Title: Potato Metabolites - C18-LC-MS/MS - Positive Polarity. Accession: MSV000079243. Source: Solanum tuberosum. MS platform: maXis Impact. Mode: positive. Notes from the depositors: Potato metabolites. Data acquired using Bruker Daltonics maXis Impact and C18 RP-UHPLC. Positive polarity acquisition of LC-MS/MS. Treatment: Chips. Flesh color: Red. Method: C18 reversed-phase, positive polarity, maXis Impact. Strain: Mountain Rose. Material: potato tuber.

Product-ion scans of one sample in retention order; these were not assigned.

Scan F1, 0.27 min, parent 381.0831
<peaks>
104.108 19.78
105.112 15.38
208.975 65.77
210.971 20.87
212.849 100.00
214.845 18.84
222.989 16.80
236.992 16.64
247.911 21.83
296.068 22.92
</peaks>

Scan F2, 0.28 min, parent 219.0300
<peaks>
86.994 11.24
89.041 13.85
97.078 13.11
101.112 13.49
104.109 100.00
117.080 12.93
136.077 12.55
147.086 11.99
184.101 11.61
186.111 13.49
</peaks>

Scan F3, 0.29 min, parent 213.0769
<peaks>
94.054 13.05
95.061 18.91
108.069 35.60
121.077 12.12
122.085 23.16
123.093 100.00
124.095 12.08
133.076 9.78
137.072 10.50
147.092 23.51
</peaks>

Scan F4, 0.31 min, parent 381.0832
<peaks>
84.083 28.61
129.067 25.32
184.067 24.56
193.094 21.52
199.113 32.67
301.142 23.55
343.155 28.34
361.163 52.64
379.179 37.48
381.083 100.00
</peaks>

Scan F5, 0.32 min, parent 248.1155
<peaks>
107.060 25.44
121.077 100.00
122.081 23.02
139.087 72.02
151.088 20.00
181.097 35.62
199.110 37.04
211.108 20.56
229.121 36.35
246.136 16.30
</peaks>

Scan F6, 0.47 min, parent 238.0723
<peaks>
95.058 45.65
136.102 44.73
147.093 67.68
149.072 53.66
151.124 100.00
154.051 75.24
175.124 94.04
180.105 53.42
193.099 56.64
221.092 51.12
</peaks>

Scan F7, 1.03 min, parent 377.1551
<peaks>
134.060 56.01
148.078 52.88
195.079 59.13
224.091 97.90
268.083 85.94
282.099 84.38
306.103 55.22
324.109 100.00
342.119 82.57
375.173 63.82
</peaks>

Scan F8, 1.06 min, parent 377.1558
<peaks>
111.047 50.24
134.060 48.22
206.079 61.43
268.083 50.00
282.099 58.64
285.144 56.84
286.088 54.83
324.108 57.62
342.116 57.37
375.175 100.00
</peaks>

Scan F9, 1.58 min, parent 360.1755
<peaks>
163.087 36.03
205.093 39.57
213.123 57.09
217.097 42.71
235.108 43.34
253.118 34.80
269.184 80.00
295.130 39.37
325.136 45.63
343.152 100.00
</peaks>

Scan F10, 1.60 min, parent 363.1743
<peaks>
177.101 42.14
189.102 35.57
205.098 38.45
213.100 33.13
213.125 41.31
214.128 45.61
223.104 34.16
273.135 44.78
345.168 43.36
363.177 100.00
</peaks>

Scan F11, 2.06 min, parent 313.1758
<peaks>
136.110 9.47
149.108 17.50
163.123 7.40
174.087 10.26
192.103 9.55
209.128 15.27
224.121 7.48
227.097 7.56
227.140 15.20
313.176 100.00
</peaks>

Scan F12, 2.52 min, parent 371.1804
<peaks>
163.085 5.96
189.100 6.36
193.100 7.35
227.139 9.07
236.097 6.23
238.107 6.76
258.134 10.13
354.154 11.59
369.223 6.42
371.179 100.00
</peaks>

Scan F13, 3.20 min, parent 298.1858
<peaks>
135.057 7.93
149.107 100.00
150.110 19.52
151.088 9.10
177.101 10.37
207.149 7.88
208.156 13.40
221.129 10.86
239.139 28.22
281.149 17.13
</peaks>

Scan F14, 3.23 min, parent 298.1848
<peaks>
121.076 9.36
135.090 11.11
147.091 7.09
149.107 100.00
150.111 11.41
195.112 8.50
218.128 8.20
239.140 29.00
281.150 16.86
296.163 9.25
</peaks>

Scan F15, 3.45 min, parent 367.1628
<peaks>
110.061 54.10
160.082 38.75
179.070 59.77
188.072 62.11
238.119 61.67
242.138 50.10
291.139 37.48
350.133 43.36
365.174 47.36
367.164 100.00
</peaks>

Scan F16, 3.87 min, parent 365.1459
<peaks>
134.060 29.86
146.060 90.53
148.075 28.78
163.087 34.18
172.098 28.42
191.081 100.00
247.110 25.54
303.097 44.85
363.157 32.01
363.176 38.01
</peaks>

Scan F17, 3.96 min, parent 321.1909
<peaks>
146.083 54.44
147.091 68.80
175.086 59.72
175.123 100.00
230.098 38.82
233.093 39.23
257.131 41.77
304.167 60.74
319.171 47.46
321.187 47.68
</peaks>

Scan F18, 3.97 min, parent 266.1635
<peaks>
84.080 3.28
112.112 14.11
123.044 100.00
124.047 6.80
129.138 4.31
137.059 3.30
165.055 6.84
222.113 27.32
223.116 3.61
</peaks>

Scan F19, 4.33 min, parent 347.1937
<peaks>
133.074 82.35
188.072 89.37
199.081 100.00
268.064 93.41
283.106 96.95
328.164 86.39
329.115 95.46
329.142 80.80
345.148 88.38
347.197 87.38
</peaks>

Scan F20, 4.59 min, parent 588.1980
<peaks>
147.044 100.00
177.059 15.42
211.072 22.40
259.091 24.84
266.141 15.05
271.062 17.14
278.088 28.27
283.133 16.41
293.103 26.81
586.261 18.60
</peaks>

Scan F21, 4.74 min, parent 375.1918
<peaks>
84.082 57.71
168.080 55.71
186.094 96.44
224.143 53.17
252.141 72.90
270.153 56.69
312.159 53.17
313.159 55.96
315.171 100.00
375.196 71.14
</peaks>

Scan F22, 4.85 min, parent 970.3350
<peaks>
147.044 20.32
228.103 7.10
293.102 21.45
336.124 14.43
354.134 100.00
355.137 22.39
516.185 31.25
517.189 8.15
808.281 6.38
970.334 16.35
</peaks>

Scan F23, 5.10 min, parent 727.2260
<peaks>
91.055 7.10
147.044 31.18
271.060 100.00
272.062 20.40
293.102 16.05
555.216 8.20
622.028 6.94
656.256 9.11
725.211 8.45
725.273 12.37
</peaks>

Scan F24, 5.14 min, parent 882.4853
<peaks>
147.045 6.40
271.060 100.00
272.067 4.02
433.112 18.58
725.208 19.71
880.469 3.58
882.482 81.59
</peaks>

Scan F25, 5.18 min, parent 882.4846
<peaks>
147.045 11.69
148.048 3.96
180.103 3.86
271.060 100.00
272.063 4.83
431.096 4.88
433.114 13.88
725.207 21.15
880.473 7.01
882.483 24.45
</peaks>

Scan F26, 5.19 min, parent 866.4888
<peaks>
86.057 0.65
116.072 0.76
147.043 1.65
271.060 2.53
293.099 0.64
380.119 0.71
415.097 1.08
433.110 0.64
864.281 0.92
866.489 100.00
</peaks>

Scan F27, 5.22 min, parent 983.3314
<peaks>
147.044 49.78
148.047 8.64
199.087 100.00
200.088 18.79
271.059 14.31
293.103 38.60
349.117 28.54
367.128 21.03
368.133 6.81
511.173 9.14
</peaks>

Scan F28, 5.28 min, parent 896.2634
<peaks>
142.052 17.77
147.043 100.00
163.038 26.56
177.054 20.70
271.058 39.65
293.101 41.80
295.057 26.17
313.070 64.06
478.130 19.73
541.114 26.17
</peaks>

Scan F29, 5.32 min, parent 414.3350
<peaks>
146.102 19.01
179.063 20.14
193.132 19.46
218.078 30.32
241.122 19.68
272.068 19.23
370.160 24.66
396.324 46.39
397.325 21.26
414.340 100.00
</peaks>

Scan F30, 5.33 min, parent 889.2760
<peaks>
147.044 100.00
148.047 10.59
213.092 5.37
271.060 66.89
272.063 12.94
273.073 13.94
293.102 58.59
294.105 10.93
433.112 8.55
725.207 6.99
</peaks>

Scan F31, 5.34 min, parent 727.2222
<peaks>
146.083 4.39
147.044 25.54
223.069 4.46
271.061 100.00
272.062 21.89
273.064 4.46
293.100 8.45
409.209 7.77
708.330 4.73
725.201 6.69
</peaks>

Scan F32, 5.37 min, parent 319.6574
<peaks>
123.044 100.00
124.049 24.76
147.056 21.81
166.055 18.38
185.115 17.15
222.112 26.95
246.091 16.17
253.137 15.44
256.103 17.65
257.113 16.17
</peaks>

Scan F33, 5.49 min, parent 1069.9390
<peaks>
110.072 51.86
175.109 45.39
377.160 33.40
378.155 24.17
448.192 23.06
563.219 78.22
564.221 29.71
1026.177 24.35
1051.190 27.29
1069.940 100.00
</peaks>

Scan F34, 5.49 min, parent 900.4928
<peaks>
136.076 4.21
147.044 9.20
177.056 4.33
181.103 4.60
271.056 9.15
293.100 5.71
628.490 5.05
854.475 5.05
855.477 5.16
900.495 100.00
</peaks>

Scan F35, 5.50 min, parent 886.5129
<peaks>
147.045 4.30
271.060 100.00
272.063 19.07
433.111 13.59
563.217 5.36
725.207 15.26
726.207 6.91
883.492 3.54
884.498 11.42
886.518 10.83
</peaks>

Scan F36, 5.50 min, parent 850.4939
<peaks>
115.101 6.94
127.044 6.40
147.041 8.46
191.111 7.16
229.141 7.16
271.059 13.23
294.121 7.16
575.751 6.62
848.477 17.25
850.491 100.00
</peaks>

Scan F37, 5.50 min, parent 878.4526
<peaks>
115.057 23.84
120.082 23.84
147.046 22.18
159.091 36.74
271.067 39.40
360.146 23.18
410.147 20.86
433.114 25.49
772.220 25.49
878.449 100.00
</peaks>

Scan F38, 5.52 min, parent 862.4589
<peaks>
110.068 2.46
130.068 2.51
136.075 3.09
147.043 3.96
175.108 2.30
221.103 2.44
249.094 3.26
271.059 2.37
435.160 2.84
862.458 100.00
</peaks>

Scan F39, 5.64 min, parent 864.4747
<peaks>
147.042 2.85
159.091 3.01
222.128 2.78
435.157 3.16
435.188 2.78
717.029 3.39
860.469 4.71
861.473 11.54
862.481 7.10
864.475 100.00
</peaks>

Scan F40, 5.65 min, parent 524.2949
<peaks>
91.038 4.45
97.027 4.55
127.039 6.74
129.054 10.45
145.049 5.19
396.326 5.19
397.324 4.31
398.341 100.00
399.346 35.45
400.349 6.43
</peaks>

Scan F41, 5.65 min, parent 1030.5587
<peaks>
107.049 1.99
111.045 2.04
293.100 1.87
397.089 1.70
726.230 1.90
1014.857 1.90
1027.450 1.81
1028.031 1.78
1028.539 4.46
1030.557 100.00
</peaks>

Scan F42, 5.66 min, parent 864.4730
<peaks>
147.040 20.07
159.089 12.27
182.095 13.01
249.116 11.15
271.060 18.77
283.070 13.94
435.178 17.47
457.231 13.38
861.448 15.61
864.472 100.00
</peaks>

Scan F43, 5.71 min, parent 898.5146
<peaks>
85.042 5.71
109.067 5.97
147.043 17.82
221.100 5.71
228.131 7.50
287.054 14.06
293.105 6.82
397.305 9.21
557.103 6.14
898.515 100.00
</peaks>

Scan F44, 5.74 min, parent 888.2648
<peaks>
147.064 8.78
271.060 100.00
272.063 14.79
383.329 16.69
433.113 16.87
725.206 10.63
726.208 9.23
884.502 35.45
885.507 41.87
886.508 17.55
</peaks>

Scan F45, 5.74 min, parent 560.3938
<peaks>
558.379 100.00
560.391 24.95
</peaks>

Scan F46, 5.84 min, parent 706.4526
<peaks>
704.435 4.67
706.452 100.00
</peaks>

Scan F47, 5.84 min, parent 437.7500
<peaks>
85.028 9.06
98.099 7.00
111.045 4.23
129.054 5.04
147.062 3.31
380.322 3.92
398.341 100.00
399.343 39.53
400.347 10.21
437.749 6.83
</peaks>

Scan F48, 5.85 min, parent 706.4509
<peaks>
84.081 1.10
87.090 0.93
147.045 1.85
271.066 1.21
511.556 1.07
544.290 1.12
570.796 1.01
622.028 3.15
704.431 5.76
706.451 100.00
</peaks>

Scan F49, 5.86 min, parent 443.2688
<peaks>
85.029 3.91
127.039 4.39
129.054 7.56
398.341 100.00
399.345 27.81
400.353 4.99
</peaks>

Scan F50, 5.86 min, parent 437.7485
<peaks>
85.026 7.07
98.096 14.53
99.115 4.00
129.054 8.83
183.063 4.71
380.331 4.77
398.341 100.00
399.345 23.52
400.349 7.84
437.746 8.61
</peaks>

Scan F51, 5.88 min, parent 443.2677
<peaks>
129.053 6.17
147.063 5.48
398.340 100.00
399.345 27.88
400.354 8.53
</peaks>

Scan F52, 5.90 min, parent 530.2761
<peaks>
109.036 12.27
111.044 15.80
121.028 17.29
129.013 13.20
138.998 12.45
164.131 14.50
271.100 14.69
319.068 13.01
398.342 100.00
399.345 32.35
</peaks>

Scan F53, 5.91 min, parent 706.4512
<peaks>
622.029 0.72
706.451 100.00
</peaks>

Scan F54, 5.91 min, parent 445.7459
<peaks>
87.047 6.69
129.052 6.81
130.060 8.60
148.065 6.69
227.024 6.93
324.166 6.45
398.341 100.00
399.344 47.68
400.351 11.59
445.744 37.40
</peaks>

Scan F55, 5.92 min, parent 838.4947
<peaks>
161.093 6.15
220.180 6.62
293.104 8.28
301.215 5.91
318.214 6.15
321.079 6.26
398.346 6.15
738.323 6.15
814.563 6.74
838.490 100.00
</peaks>

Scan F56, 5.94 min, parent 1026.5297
<peaks>
95.056 4.28
194.128 4.85
195.082 4.93
221.110 5.98
249.097 5.01
365.161 5.01
869.478 4.93
869.530 5.65
1008.975 5.49
1026.528 100.00
</peaks>

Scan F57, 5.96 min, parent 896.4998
<peaks>
159.100 5.41
186.085 6.40
355.169 5.51
383.339 5.41
692.228 5.41
861.750 5.61
892.514 5.61
893.500 16.04
894.497 7.68
896.497 100.00
</peaks>

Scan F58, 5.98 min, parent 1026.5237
<peaks>
110.070 8.91
271.057 15.34
408.179 10.72
485.389 9.24
809.243 8.25
827.948 8.25
922.351 10.72
1020.140 8.58
1024.524 13.87
1026.524 100.00
</peaks>

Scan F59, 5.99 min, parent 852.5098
<peaks>
86.031 1.00
110.074 1.09
185.090 0.95
358.844 0.96
468.330 0.98
563.222 1.09
755.395 0.98
850.492 21.70
850.932 1.51
852.510 100.00
</peaks>

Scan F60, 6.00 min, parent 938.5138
<peaks>
129.062 9.78
163.070 16.47
271.053 11.15
323.108 10.12
633.850 10.29
639.183 10.12
647.777 10.12
935.551 18.70
936.554 15.95
938.517 100.00
</peaks>

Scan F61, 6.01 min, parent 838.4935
<peaks>
98.100 3.75
121.089 4.02
131.135 3.81
159.115 3.34
173.128 3.88
374.237 3.34
377.382 3.54
397.212 3.68
700.582 4.16
838.492 100.00
</peaks>

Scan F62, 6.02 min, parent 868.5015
<peaks>
86.059 5.92
194.089 4.74
271.061 4.44
477.142 4.14
636.255 5.26
805.740 4.52
864.509 11.55
865.511 5.40
866.488 62.16
868.503 100.00
</peaks>

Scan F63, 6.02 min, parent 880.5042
<peaks>
98.092 3.97
129.062 4.32
130.055 4.67
189.075 4.04
196.094 4.04
258.985 4.39
259.145 4.39
271.057 5.02
852.518 4.95
880.503 100.00
</peaks>

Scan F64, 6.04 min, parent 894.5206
<peaks>
130.080 1.67
147.045 1.56
150.080 1.41
353.164 1.44
407.212 1.41
466.086 1.44
876.191 1.92
892.362 1.72
892.501 3.54
894.519 100.00
</peaks>

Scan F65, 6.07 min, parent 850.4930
<peaks>
147.049 2.37
233.086 2.28
275.109 2.37
282.162 2.75
522.192 2.89
613.187 2.47
645.068 3.31
706.478 4.33
818.245 2.33
850.493 100.00
</peaks>

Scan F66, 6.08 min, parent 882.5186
<peaks>
136.081 7.35
159.088 7.35
271.060 17.29
293.102 8.13
625.871 9.55
802.448 7.48
856.761 7.87
880.493 16.38
880.606 9.42
882.518 100.00
</peaks>

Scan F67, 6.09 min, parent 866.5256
<peaks>
129.073 2.62
147.041 2.23
245.137 2.28
252.069 2.36
271.059 2.62
477.171 3.15
748.280 2.49
820.106 2.41
864.522 6.87
866.526 100.00
</peaks>

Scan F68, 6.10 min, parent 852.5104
<peaks>
120.078 5.68
147.039 5.15
159.090 8.56
435.228 5.00
546.282 4.47
818.035 4.39
848.348 4.16
848.478 5.83
850.493 43.53
852.508 100.00
</peaks>

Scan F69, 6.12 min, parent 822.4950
<peaks>
127.041 13.53
168.113 15.65
203.051 22.02
249.094 15.92
268.184 12.20
317.087 12.20
356.204 13.53
543.335 12.73
673.240 15.12
822.500 100.00
</peaks>

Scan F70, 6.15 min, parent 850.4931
<peaks>
128.041 3.34
272.072 3.45
330.135 2.80
401.252 3.40
477.269 2.75
491.153 3.40
644.011 4.48
724.302 2.75
823.275 3.23
850.496 100.00
</peaks>

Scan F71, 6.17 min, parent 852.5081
<peaks>
87.067 6.60
99.099 6.95
101.069 8.00
295.194 6.60
475.207 8.00
622.196 8.23
741.139 10.78
817.750 8.11
850.493 65.72
852.511 100.00
</peaks>

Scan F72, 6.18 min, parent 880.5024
<peaks>
83.068 3.60
259.074 3.31
271.054 4.43
293.093 3.54
316.111 3.19
365.104 3.78
732.784 3.54
877.976 3.13
878.476 3.54
880.506 100.00
</peaks>

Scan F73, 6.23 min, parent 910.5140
<peaks>
287.109 9.56
347.889 8.20
500.184 7.59
538.664 7.43
602.047 7.89
744.337 10.17
816.738 7.28
878.130 7.28
908.447 8.20
910.522 100.00
</peaks>

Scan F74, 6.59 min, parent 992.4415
<peaks>
85.026 23.11
156.953 23.11
163.063 21.91
166.064 21.52
385.198 24.70
441.163 39.83
529.107 21.91
689.197 23.51
689.237 27.89
992.435 100.00
</peaks>

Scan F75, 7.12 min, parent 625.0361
<peaks>
393.970 5.28
415.972 3.24
455.986 3.95
475.996 5.31
477.990 7.35
540.006 17.48
541.008 5.11
558.016 8.15
622.029 100.00
623.031 39.48
</peaks>

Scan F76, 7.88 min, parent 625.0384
<peaks>
393.971 3.58
413.979 3.57
415.972 4.01
475.993 5.03
477.989 6.71
540.007 16.83
541.009 4.06
558.014 4.72
622.029 100.00
623.031 34.03
</peaks>

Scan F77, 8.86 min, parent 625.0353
<peaks>
393.969 5.77
415.970 3.74
455.987 6.18
475.996 3.86
477.988 5.73
540.004 17.90
541.008 4.75
558.017 5.51
622.028 100.00
623.031 43.73
</peaks>

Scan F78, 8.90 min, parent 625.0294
<peaks>
331.953 3.16
393.973 5.77
455.985 4.57
475.994 4.07
477.991 6.50
540.004 16.67
541.005 4.99
558.017 5.11
622.029 100.00
623.031 39.97
</peaks>

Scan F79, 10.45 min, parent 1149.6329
<peaks>
162.078 34.20
173.055 16.03
261.037 24.16
281.264 11.96
298.267 16.03
486.690 14.11
552.498 100.00
553.504 85.16
598.129 29.17
1149.622 12.20
</peaks>

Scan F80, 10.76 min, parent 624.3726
<peaks>
393.971 5.13
413.975 3.68
415.974 3.58
455.989 3.08
475.991 3.70
477.988 7.93
540.007 16.27
558.013 6.82
622.028 100.00
</peaks>

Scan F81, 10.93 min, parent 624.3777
<peaks>
331.956 3.86
393.970 5.03
475.994 4.61
477.989 5.58
540.006 19.80
541.005 4.18
558.016 6.40
622.029 100.00
</peaks>

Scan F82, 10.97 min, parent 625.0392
<peaks>
393.970 7.09
413.975 3.77
455.991 4.94
475.993 4.16
477.988 11.65
540.006 19.45
541.005 3.20
558.014 7.52
622.030 100.00
623.032 38.35
</peaks>

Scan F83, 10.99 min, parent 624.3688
<peaks>
393.972 4.35
455.987 3.97
477.989 6.31
540.005 16.39
558.015 5.83
622.029 100.00
</peaks>

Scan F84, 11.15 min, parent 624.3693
<peaks>
393.968 4.15
455.988 3.84
475.993 4.75
477.988 5.90
540.005 15.36
558.015 6.76
622.029 100.00
</peaks>

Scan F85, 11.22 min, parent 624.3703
<peaks>
289.942 3.23
393.972 3.45
415.974 3.01
455.985 5.60
475.995 3.94
477.989 6.77
540.005 15.67
558.016 3.98
622.029 100.00
</peaks>

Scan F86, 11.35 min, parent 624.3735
<peaks>
393.969 4.70
455.989 4.68
475.990 3.91
477.992 6.07
540.007 19.15
558.020 5.13
622.029 100.00
</peaks>

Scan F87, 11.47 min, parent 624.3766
<peaks>
331.953 4.17
413.978 3.49
415.973 3.30
455.987 3.17
475.993 3.41
477.989 7.66
540.007 15.64
558.015 4.67
622.028 100.00
</peaks>

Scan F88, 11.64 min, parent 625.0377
<peaks>
393.969 3.90
413.975 3.74
455.988 4.93
475.995 4.97
477.991 7.64
540.006 21.33
541.007 6.23
558.018 5.09
622.029 100.00
623.030 33.62
</peaks>

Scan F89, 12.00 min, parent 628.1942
<peaks>
223.064 42.77
225.045 33.91
267.000 17.76
285.010 27.15
299.062 44.14
355.068 100.00
356.069 32.10
359.030 26.64
371.099 26.39
429.090 17.33
</peaks>

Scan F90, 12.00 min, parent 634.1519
<peaks>
225.039 32.18
235.097 22.31
268.999 23.17
283.047 21.02
299.055 29.59
301.060 33.89
356.105 23.17
357.068 60.05
358.069 24.02
634.149 100.00
</peaks>

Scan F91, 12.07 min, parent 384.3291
<peaks>
129.055 8.15
147.039 8.35
148.090 7.95
231.988 7.95
243.984 9.54
247.121 7.56
260.080 7.56
299.163 7.35
346.278 8.55
384.328 100.00
</peaks>

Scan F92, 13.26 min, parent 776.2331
<peaks>
223.066 38.38
281.049 50.10
285.015 34.96
299.065 46.70
341.021 30.27
355.071 100.00
356.070 39.23
357.066 43.70
359.028 48.39
371.102 42.85
</peaks>

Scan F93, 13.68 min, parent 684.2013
<peaks>
149.043 36.38
207.039 34.86
225.040 43.77
299.064 28.25
341.017 52.15
355.073 50.63
359.026 100.00
360.028 37.92
361.023 26.98
429.086 70.75
</peaks>

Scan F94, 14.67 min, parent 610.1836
<peaks>
149.045 37.94
221.086 44.60
239.096 45.87
266.998 31.10
281.052 26.27
285.010 33.98
299.063 58.79
355.068 100.00
356.073 36.16
400.984 30.57
</peaks>
